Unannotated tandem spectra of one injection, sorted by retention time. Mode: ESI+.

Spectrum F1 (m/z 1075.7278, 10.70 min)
- 87.042;19
- 203.126;5
- 317.177;5
- 459.291;4
- 828.220;4
- 937.949;6
- 957.317;5
- 960.151;7
- 979.709;6
- 1034.132;5
- 1047.807;5
- 1052.724;6
- 1053.224;9
- 1053.747;7
- 1071.777;4
- 1073.258;20
- 1073.744;13
- 1075.729;100

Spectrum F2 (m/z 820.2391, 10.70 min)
- 87.043;98
- 175.128;21
- 352.235;22
- 457.275;22
- 469.984;27
- 541.498;24
- 559.519;21
- 707.455;23
- 719.493;24
- 786.540;23
- 791.545;27
- 802.533;33
- 806.572;21
- 816.066;92
- 816.560;100
- 817.065;34
- 818.250;44
- 818.565;23

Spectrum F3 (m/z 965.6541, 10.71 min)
- 235.164;14
- 254.190;14
- 357.203;11
- 368.230;13
- 397.236;12
- 583.900;12
- 725.172;12
- 930.559;12
- 931.146;12
- 937.826;11
- 961.159;37
- 961.678;34
- 962.652;14
- 963.043;11
- 963.174;35
- 963.683;34
- 963.872;11
- 965.652;100

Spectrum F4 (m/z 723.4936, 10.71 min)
- 81.029;25
- 87.041;37
- 117.089;11
- 186.121;8
- 200.119;12
- 203.128;8
- 229.138;12
- 233.168;7
- 258.160;10
- 287.187;8
- 685.434;100
- 686.442;31
- 720.001;10
- 720.814;8
- 720.990;10
- 721.511;16
- 721.846;12
- 723.501;49

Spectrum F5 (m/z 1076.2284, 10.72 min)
- 87.043;13
- 115.081;3
- 117.087;4
- 200.121;4
- 215.162;4
- 258.165;3
- 401.228;4
- 538.696;3
- 785.530;3
- 832.160;3
- 1024.212;4
- 1053.225;12
- 1053.723;4
- 1072.272;7
- 1073.245;16
- 1073.754;13
- 1074.234;10
- 1076.227;100

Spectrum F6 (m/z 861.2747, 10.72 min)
- 87.042;6
- 115.072;5
- 175.133;8
- 273.186;6
- 409.258;5
- 496.332;8
- 496.839;6
- 525.357;6
- 612.915;9
- 680.459;5
- 699.488;6
- 699.989;6
- 803.557;5
- 853.567;5
- 858.578;6
- 859.279;11
- 859.609;13
- 861.265;100

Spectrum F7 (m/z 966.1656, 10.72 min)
- 115.076;11
- 157.119;16
- 337.106;11
- 393.816;13
- 573.486;11
- 815.971;11
- 911.807;13
- 942.647;14
- 943.153;32
- 943.607;13
- 943.663;15
- 961.635;11
- 963.185;49
- 963.619;20
- 963.677;26
- 964.208;19
- 964.559;14
- 966.153;100

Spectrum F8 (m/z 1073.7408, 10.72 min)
- 87.042;100
- 99.080;47
- 148.963;31
- 200.120;24
- 228.130;39
- 293.200;31
- 337.101;42
- 355.274;29
- 417.247;29
- 709.461;24
- 785.503;24
- 836.566;26
- 989.168;25
- 989.210;27
- 1009.016;36
- 1052.723;31
- 1053.214;47
- 1070.791;28

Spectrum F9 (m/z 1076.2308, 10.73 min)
- 87.039;5
- 166.132;2
- 261.168;3
- 366.148;3
- 445.267;2
- 1023.685;3
- 1053.231;3
- 1055.695;3
- 1071.282;3
- 1072.293;4
- 1073.236;21
- 1073.396;3
- 1073.654;2
- 1073.746;24
- 1074.250;25
- 1074.600;3
- 1074.689;4
- 1076.227;100

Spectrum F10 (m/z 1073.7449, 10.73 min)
- 81.033;31
- 87.043;60
- 147.097;30
- 203.129;29
- 204.136;32
- 226.941;44
- 532.900;19
- 609.433;22
- 751.150;26
- 909.558;21
- 939.622;23
- 968.394;20
- 1019.751;27
- 1052.730;25
- 1053.210;90
- 1053.729;20
- 1054.223;30
- 1073.737;100

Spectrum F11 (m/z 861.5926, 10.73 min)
- 99.078;8
- 115.076;6
- 331.210;5
- 344.893;5
- 409.770;8
- 438.308;5
- 496.333;8
- 554.874;6
- 587.547;5
- 737.498;5
- 795.538;5
- 857.675;8
- 858.589;5
- 859.071;7
- 859.271;21
- 859.607;31
- 859.940;19
- 861.600;100

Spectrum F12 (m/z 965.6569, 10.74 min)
- 293.199;10
- 337.107;18
- 365.137;11
- 559.536;13
- 692.501;13
- 726.632;9
- 893.641;12
- 942.661;11
- 943.672;11
- 958.964;10
- 961.154;32
- 961.674;25
- 962.163;13
- 962.662;11
- 962.692;14
- 963.179;34
- 963.696;34
- 965.669;100

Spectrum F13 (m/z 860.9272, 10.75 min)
- 186.130;8
- 233.175;12
- 247.836;7
- 389.248;13
- 466.721;7
- 553.375;8
- 583.894;11
- 698.975;9
- 737.505;7
- 795.560;7
- 841.582;8
- 853.589;7
- 857.582;7
- 858.062;7
- 858.311;8
- 858.938;11
- 859.275;32
- 860.927;100

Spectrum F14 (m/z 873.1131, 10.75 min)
- 87.040;32
- 123.055;27
- 203.126;29
- 365.235;18
- 371.304;18
- 417.246;23
- 559.510;100
- 560.516;24
- 686.784;24
- 786.021;26
- 823.190;20
- 849.589;21
- 850.076;26
- 869.232;21
- 870.103;38
- 870.595;27
- 870.921;26
- 871.121;48

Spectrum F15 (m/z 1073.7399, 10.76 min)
- 81.027;20
- 87.043;53
- 99.086;16
- 200.127;14
- 235.185;13
- 359.199;15
- 401.252;14
- 533.326;15
- 741.508;14
- 905.036;14
- 1052.632;18
- 1052.745;20
- 1053.219;23
- 1069.031;17
- 1069.656;16
- 1071.256;30
- 1071.709;28
- 1073.746;100

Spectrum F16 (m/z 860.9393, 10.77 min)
- 117.088;7
- 175.132;7
- 214.135;7
- 215.856;7
- 365.768;8
- 409.269;7
- 467.314;7
- 545.385;9
- 559.513;9
- 563.375;9
- 613.414;7
- 737.494;7
- 853.582;10
- 854.588;13
- 857.956;8
- 858.562;9
- 859.281;17
- 860.930;100

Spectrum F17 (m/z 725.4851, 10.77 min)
- 81.029;7
- 87.042;26
- 101.071;4
- 117.087;7
- 175.129;4
- 200.121;5
- 203.125;5
- 229.147;4
- 258.165;4
- 337.099;5
- 685.435;45
- 686.441;20
- 722.593;4
- 723.160;26
- 723.493;20
- 723.613;5
- 723.838;22
- 725.487;100

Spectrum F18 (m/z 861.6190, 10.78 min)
- 87.043;50
- 233.173;34
- 447.305;26
- 467.332;60
- 525.841;49
- 554.879;32
- 563.422;28
- 725.472;31
- 795.549;31
- 853.571;26
- 858.094;27
- 858.578;56
- 858.675;39
- 858.929;34
- 859.076;30
- 859.273;59
- 859.619;94
- 859.948;100

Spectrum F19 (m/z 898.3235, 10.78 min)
- 101.094;35
- 117.093;38
- 197.112;24
- 233.168;23
- 311.877;30
- 496.329;29
- 503.378;32
- 554.373;28
- 559.517;100
- 587.497;26
- 765.483;30
- 856.384;26
- 879.090;27
- 880.079;30
- 894.583;30
- 894.631;29
- 896.515;38
- 896.649;26

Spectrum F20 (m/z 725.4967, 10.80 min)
- 87.043;10
- 117.090;4
- 175.129;4
- 215.141;5
- 248.164;3
- 296.186;3
- 313.193;3
- 417.247;3
- 664.457;3
- 685.433;47
- 686.436;21
- 687.439;6
- 721.501;3
- 723.158;23
- 723.496;17
- 723.836;24
- 723.975;3
- 725.489;100

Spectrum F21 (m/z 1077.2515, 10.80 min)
- 87.043;17
- 337.105;5
- 700.007;5
- 932.162;4
- 1023.697;4
- 1052.712;9
- 1053.226;12
- 1053.746;6
- 1073.112;4
- 1073.237;16
- 1073.750;25
- 1074.244;8
- 1074.738;14
- 1075.080;4
- 1075.243;9
- 1075.522;6
- 1075.723;100
- 1077.239;66

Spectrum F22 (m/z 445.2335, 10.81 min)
- 90.978;2
- 101.067;3
- 177.104;2
- 200.144;4
- 226.956;4
- 233.098;2
- 259.033;4
- 293.895;2
- 313.095;2
- 315.093;8
- 377.034;3
- 389.160;13
- 400.241;4
- 442.314;3
- 442.446;2
- 443.223;2
- 443.335;23
- 445.236;100

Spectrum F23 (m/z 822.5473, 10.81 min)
- 81.026;8
- 87.041;14
- 215.143;7
- 562.386;8
- 685.420;10
- 686.437;13
- 719.512;9
- 734.170;8
- 756.484;8
- 786.521;11
- 810.697;7
- 815.569;8
- 818.577;18
- 819.900;30
- 820.237;50
- 820.559;66
- 820.922;24
- 822.552;100

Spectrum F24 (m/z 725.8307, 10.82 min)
- 87.041;14
- 99.076;3
- 101.070;3
- 117.090;13
- 200.122;4
- 203.126;3
- 685.366;3
- 685.432;48
- 686.438;24
- 687.445;5
- 722.518;4
- 723.157;17
- 723.495;18
- 723.836;20
- 724.009;5
- 724.177;18
- 724.240;4
- 725.827;100

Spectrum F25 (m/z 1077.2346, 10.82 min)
- 81.030;5
- 87.041;13
- 99.081;6
- 203.127;8
- 261.171;4
- 416.879;4
- 777.552;5
- 944.504;5
- 1052.709;10
- 1053.228;8
- 1073.245;17
- 1073.747;22
- 1074.255;13
- 1074.758;9
- 1075.219;6
- 1075.517;5
- 1075.730;100
- 1077.242;66

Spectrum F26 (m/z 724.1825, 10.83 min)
- 81.030;11
- 87.043;31
- 117.090;17
- 175.132;16
- 200.126;13
- 313.195;10
- 325.212;12
- 341.200;17
- 663.447;10
- 685.430;100
- 686.432;33
- 687.448;10
- 704.497;10
- 718.167;11
- 720.467;10
- 721.511;28
- 722.507;11
- 724.175;36

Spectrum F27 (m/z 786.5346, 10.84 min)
- 87.043;14
- 117.087;12
- 124.087;9
- 299.129;8
- 337.106;12
- 445.230;12
- 762.126;9
- 763.012;9
- 782.795;9
- 782.853;42
- 783.037;15
- 783.183;23
- 783.542;40
- 783.866;20
- 784.078;13
- 784.200;12
- 784.554;12
- 786.532;100

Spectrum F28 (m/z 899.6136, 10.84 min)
- 87.044;100
- 157.105;38
- 175.132;60
- 226.946;61
- 337.097;54
- 467.335;39
- 527.341;59
- 559.514;84
- 560.511;58
- 583.393;43
- 583.838;41
- 600.065;41
- 814.526;38
- 879.932;41
- 880.585;52
- 896.639;45
- 897.326;48
- 897.957;60

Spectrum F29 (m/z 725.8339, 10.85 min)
- 81.029;8
- 87.042;13
- 117.088;7
- 175.132;7
- 186.124;5
- 200.124;5
- 203.131;5
- 229.147;4
- 233.173;8
- 313.199;4
- 685.433;55
- 686.439;21
- 723.167;7
- 723.498;19
- 723.844;11
- 724.181;13
- 724.248;4
- 725.826;100

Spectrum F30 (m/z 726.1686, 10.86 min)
- 81.030;10
- 87.041;17
- 99.078;5
- 117.087;13
- 200.122;8
- 215.145;10
- 247.828;6
- 273.188;7
- 325.215;8
- 685.437;59
- 686.434;33
- 723.171;13
- 723.500;17
- 723.840;15
- 724.159;11
- 724.241;7
- 724.509;17
- 726.168;100

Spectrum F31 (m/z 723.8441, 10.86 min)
- 81.031;10
- 87.043;18
- 117.088;9
- 175.136;8
- 233.173;8
- 244.172;9
- 247.831;7
- 258.160;8
- 337.103;8
- 417.233;7
- 496.350;8
- 685.432;100
- 686.438;42
- 687.430;10
- 718.536;9
- 720.460;7
- 721.497;33
- 723.835;26

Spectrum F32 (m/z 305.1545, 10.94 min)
- 91.053;54
- 113.060;76
- 154.983;42
- 189.007;31
- 212.236;100
- 236.999;46
- 238.004;39
- 242.840;37
- 254.906;27
- 260.060;40
- 273.303;36
- 288.968;30
- 299.956;27
- 303.109;40
- 303.149;52

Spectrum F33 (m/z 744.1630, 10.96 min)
- 81.030;15
- 87.043;20
- 99.078;10
- 117.086;13
- 159.139;8
- 200.122;10
- 200.153;8
- 203.129;8
- 337.105;13
- 668.523;9
- 694.912;8
- 725.509;10
- 725.835;17
- 740.510;12
- 741.453;8
- 741.491;25
- 742.510;47
- 744.164;100

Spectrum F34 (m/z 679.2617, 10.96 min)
- 337.105;47
- 338.108;8
- 365.137;100
- 366.141;20
- 367.149;6
- 677.405;17

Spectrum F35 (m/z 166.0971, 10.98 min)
- 124.085;78
- 125.071;13
- 125.090;4
- 166.096;100

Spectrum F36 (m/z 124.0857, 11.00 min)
- 82.924;1
- 83.058;3
- 84.042;1
- 95.061;1
- 107.058;1
- 124.086;100

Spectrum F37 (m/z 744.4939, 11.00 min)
- 87.042;13
- 117.089;9
- 175.132;8
- 177.111;7
- 200.119;16
- 226.953;16
- 229.144;12
- 254.166;6
- 315.178;7
- 439.138;7
- 714.009;7
- 725.499;18
- 725.837;8
- 730.496;7
- 741.189;7
- 742.508;26
- 742.846;22
- 744.492;100

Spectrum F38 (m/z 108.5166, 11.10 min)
- 86.007;18
- 87.003;72
- 88.003;11
- 88.948;7
- 93.059;13
- 95.011;10
- 96.008;100
- 99.950;9

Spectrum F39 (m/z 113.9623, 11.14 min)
- 90.946;51
- 100.941;11
- 108.957;17
- 113.962;100

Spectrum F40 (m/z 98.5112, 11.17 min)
- 80.973;7
- 87.003;100
- 88.002;11
- 90.946;8
- 95.012;5
- 96.009;64
- 96.955;6
- 97.007;31

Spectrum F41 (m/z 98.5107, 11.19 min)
- 77.048;6
- 77.997;4
- 86.006;7
- 87.003;100
- 88.002;4
- 89.929;4
- 90.988;4
- 96.009;73
- 97.008;45

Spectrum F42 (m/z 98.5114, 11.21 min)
- 80.973;9
- 82.995;5
- 86.009;5
- 87.003;100
- 90.942;5
- 96.010;74
- 97.010;8

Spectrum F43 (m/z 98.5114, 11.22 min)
- 80.971;13
- 85.991;4
- 86.004;4
- 87.003;100
- 95.010;7
- 96.008;65
- 97.008;23

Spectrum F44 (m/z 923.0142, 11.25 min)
- 105.033;6
- 229.921;7
- 247.934;12
- 250.912;5
- 319.931;9
- 321.926;11
- 339.944;13
- 341.927;6
- 342.918;10
- 433.944;11
- 545.954;9
- 565.961;27
- 657.962;6
- 677.982;39
- 678.988;9
- 789.991;58
- 790.988;9
- 923.014;100

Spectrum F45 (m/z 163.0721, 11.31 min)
- 80.946;6
- 105.033;65
- 128.974;7
- 139.978;7
- 149.975;10
- 153.957;7
- 155.970;6
- 159.966;7
- 163.075;100

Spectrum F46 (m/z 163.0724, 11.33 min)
- 99.946;3
- 101.935;3
- 105.009;3
- 105.032;23
- 114.947;5
- 117.982;8
- 118.985;4
- 119.978;3
- 131.049;4
- 131.973;3
- 132.959;4
- 139.980;15
- 159.963;3
- 163.074;100

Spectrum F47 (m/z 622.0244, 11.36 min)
- 203.994;5
- 206.973;5
- 246.925;12
- 254.918;7
- 287.951;8
- 290.916;6
- 313.941;5
- 344.758;6
- 351.927;6
- 380.788;7
- 467.983;5
- 484.764;5
- 558.141;6
- 561.016;6
- 564.652;5
- 567.147;5
- 587.812;7
- 622.027;100

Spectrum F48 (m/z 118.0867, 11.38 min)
- 96.511;6
- 118.084;100

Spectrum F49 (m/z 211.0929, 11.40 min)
- 95.081;7
- 105.030;14
- 126.985;6
- 149.011;12
- 149.058;100
- 150.063;8
- 168.918;8
- 170.912;15
- 176.972;15
- 178.061;10
- 186.931;6
- 187.937;7
- 188.923;45
- 190.975;7
- 193.931;15
- 194.039;6
- 205.936;15

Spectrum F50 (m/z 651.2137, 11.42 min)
- 149.060;14
- 276.983;6
- 337.001;6
- 337.107;100
- 338.097;11
- 355.120;7
- 448.691;6
- 486.701;6
- 494.240;7
- 561.741;8
- 567.272;9
- 587.719;9
- 596.917;9
- 597.371;9
- 600.173;8
- 600.220;8
- 604.671;7
- 607.721;7

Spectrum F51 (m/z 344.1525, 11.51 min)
- 105.032;26
- 163.073;100
- 164.079;13

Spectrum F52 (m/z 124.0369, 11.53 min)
- 80.049;8
- 84.043;6
- 95.051;11
- 99.946;25
- 113.962;22
- 116.965;8
- 124.037;100

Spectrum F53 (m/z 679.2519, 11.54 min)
- 250.101;9
- 304.922;9
- 337.107;65
- 338.104;8
- 339.105;8
- 365.133;100
- 366.135;32
- 367.143;12
- 411.176;8
- 428.796;8
- 463.172;8
- 580.882;8
- 581.932;8
- 598.819;12
- 615.819;10
- 620.211;7
- 639.512;7
- 649.802;11

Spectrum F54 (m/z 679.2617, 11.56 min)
- 169.125;6
- 249.823;7
- 337.108;54
- 338.108;13
- 365.136;100
- 366.155;11
- 394.053;10
- 419.278;6
- 498.733;7
- 499.745;6
- 534.823;8
- 563.223;7
- 573.918;7
- 595.178;7
- 609.397;7
- 625.067;6
- 625.777;7
- 656.676;6

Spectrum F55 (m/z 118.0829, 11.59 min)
- 94.015;10
- 105.994;6
- 118.085;100

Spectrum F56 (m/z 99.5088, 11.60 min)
- 80.972;19
- 81.015;12
- 86.957;16
- 87.002;77
- 87.052;19
- 90.933;24
- 96.008;100
- 97.011;12

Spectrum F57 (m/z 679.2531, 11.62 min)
- 288.830;5
- 337.107;39
- 338.109;15
- 339.106;6
- 340.836;6
- 356.821;5
- 365.073;10
- 365.134;100
- 366.144;26
- 366.876;5
- 367.134;9
- 449.858;5
- 502.833;6
- 544.342;5
- 583.697;5
- 608.764;5
- 610.622;6
- 620.076;7

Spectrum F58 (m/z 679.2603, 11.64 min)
- 75.961;5
- 233.076;4
- 337.066;4
- 337.105;70
- 337.807;5
- 338.099;14
- 348.119;4
- 365.023;7
- 365.133;100
- 366.141;12
- 395.955;5
- 552.230;8
- 558.740;7
- 603.205;6
- 635.700;5
- 641.527;5
- 651.917;7
- 675.167;7

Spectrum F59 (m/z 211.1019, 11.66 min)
- 81.073;8
- 105.032;32
- 106.037;11
- 125.102;8
- 129.052;6
- 136.073;5
- 149.013;13
- 149.058;100
- 150.061;7
- 169.980;4
- 170.908;5
- 173.964;8
- 188.929;6
- 198.941;7
- 206.940;7

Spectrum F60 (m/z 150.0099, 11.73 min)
- 77.039;10
- 95.047;16
- 105.033;100
- 106.035;9
- 106.971;11
- 132.003;8
- 140.951;17

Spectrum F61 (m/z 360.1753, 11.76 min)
- 105.032;22
- 135.023;4
- 163.073;100
- 164.080;17
- 216.896;4
- 225.949;4
- 277.841;5
- 279.882;4
- 285.896;6
- 310.079;5
- 314.878;10
- 315.891;5
- 316.836;4
- 326.865;5
- 332.919;7
- 349.867;6
- 352.844;5
- 356.865;6

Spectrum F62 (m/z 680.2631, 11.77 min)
- 105.035;7
- 163.076;9
- 329.119;7
- 337.104;80
- 338.068;9
- 338.116;16
- 365.073;9
- 365.135;100
- 366.143;41
- 427.931;6
- 475.293;8
- 532.894;8
- 552.382;7
- 577.546;7
- 580.638;8
- 600.185;8
- 629.680;8
- 644.917;7

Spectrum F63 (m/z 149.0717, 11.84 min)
- 105.033;100

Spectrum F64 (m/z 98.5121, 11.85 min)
- 77.998;20
- 87.003;100
- 96.007;68

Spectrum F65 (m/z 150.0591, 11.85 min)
- 105.033;100
- 106.033;14
- 132.008;7
- 140.948;9
- 144.980;4
- 150.062;33

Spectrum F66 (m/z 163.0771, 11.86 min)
- 77.037;5
- 83.084;7
- 84.959;6
- 91.053;4
- 95.048;5
- 98.974;5
- 105.032;77
- 118.966;7
- 122.977;6
- 145.058;11
- 159.963;7
- 163.075;100

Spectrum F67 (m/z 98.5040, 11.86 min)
- 80.052;22
- 80.975;19
- 87.000;83
- 88.023;25
- 96.008;100

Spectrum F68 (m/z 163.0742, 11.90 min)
- 105.032;45
- 132.080;6
- 135.041;7
- 136.072;7
- 151.990;9
- 153.960;7
- 160.050;8
- 163.073;100

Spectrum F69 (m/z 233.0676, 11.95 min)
- 105.030;100
- 155.069;29
- 160.989;38
- 197.006;37
- 198.013;18
- 209.060;70
- 210.038;28
- 210.936;23
- 212.976;17
- 215.018;26
- 217.099;28
- 218.056;29
- 220.993;30

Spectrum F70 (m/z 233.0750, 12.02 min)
- 85.102;4
- 105.032;20
- 132.957;3
- 137.092;4
- 173.045;3
- 197.011;13
- 201.062;5
- 201.937;7
- 208.977;5
- 209.054;4
- 210.937;9
- 211.031;5
- 211.940;6
- 215.022;12
- 216.893;3
- 218.914;4
- 229.956;4
- 233.078;100

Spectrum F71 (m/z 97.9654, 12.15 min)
- 80.972;42
- 87.001;100
- 90.945;46

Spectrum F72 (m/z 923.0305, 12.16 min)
- 247.932;29
- 248.916;10
- 250.913;12
- 319.932;11
- 321.929;29
- 341.938;11
- 433.941;17
- 451.947;15
- 453.952;16
- 543.976;9
- 545.948;9
- 565.967;20
- 657.965;16
- 675.982;8
- 677.973;61
- 678.967;11
- 789.987;100
- 790.985;11

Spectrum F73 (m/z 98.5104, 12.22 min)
- 87.001;24
- 96.009;100
- 97.009;48

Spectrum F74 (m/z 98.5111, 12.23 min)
- 78.003;14
- 80.974;8
- 87.003;100
- 89.938;7
- 90.947;10
- 95.010;12
- 96.008;85
- 97.010;7

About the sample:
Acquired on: maXis
Run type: pooled QC
Study: Danone fermentation study
Repository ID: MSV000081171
